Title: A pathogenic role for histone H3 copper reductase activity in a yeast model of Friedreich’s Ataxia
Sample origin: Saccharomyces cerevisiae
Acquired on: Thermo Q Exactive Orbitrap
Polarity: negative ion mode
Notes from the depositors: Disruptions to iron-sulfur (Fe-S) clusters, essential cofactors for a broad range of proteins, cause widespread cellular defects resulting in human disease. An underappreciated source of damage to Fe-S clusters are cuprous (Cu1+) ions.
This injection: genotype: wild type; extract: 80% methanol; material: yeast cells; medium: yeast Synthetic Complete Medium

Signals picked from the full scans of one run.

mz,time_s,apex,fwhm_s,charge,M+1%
103.9974,763,7.9e4,166,-,-
112.0389,763,7.2e4,210,-,-
543.1684,763,6.3e4,25,-,-
641.2859,763,6.1e4,19,-,-
171.0650,763,4.0e4,201,-,-
191.0089,763,3.9e4,13,-,-
77.0131,763,3.5e4,173,-,-
253.9865,763,3.2e4,13,-,-
135.0437,763,3.1e4,201,-,-
306.0926,763,2.9e4,25,-,-
717.2794,763,2.9e4,19,-,-
204.9413,763,2.8e4,42,-,-
250.0577,763,2.7e4,68,-,-
188.0916,763,1.8e4,115,-,-
224.0818,763,1.8e4,142,-,-
505.9867,763,1.7e4,116,-,-
149.0455,763,1.7e4,198,-,-
385.1713,763,1.7e4,22,-,-
112.0026,763,1.6e4,198,-,-
467.1739,766,7.3e4,29,-,-
338.0477,766,6.9e4,74,-,-
205.0341,766,5.6e4,51,-,-
103.0022,766,4.3e4,207,-,-
171.0763,766,4.1e4,201,-,-
115.9192,766,3.6e4,25,-,-
370.0195,766,2.7e4,65,-,-
211.0592,766,2.5e4,45,-,-
405.1551,766,2.5e4,98,-,-
245.0225,766,2.4e4,16,-,-
94.0284,766,2.4e4,198,-,-
482.1676,766,2.4e4,52,-,-
656.2787,766,2.2e4,25,-,-
293.0502,766,2.0e4,69,-,-
306.1339,766,2.0e4,52,-,-
137.0423,766,1.9e4,201,-,-
127.0135,766,1.7e4,201,-,-
146.0267,766,1.7e4,115,-,-
308.0804,770,5.8e4,65,-,-
182.9545,770,4.7e4,62,-,-
369.0571,770,4.4e4,39,-,-
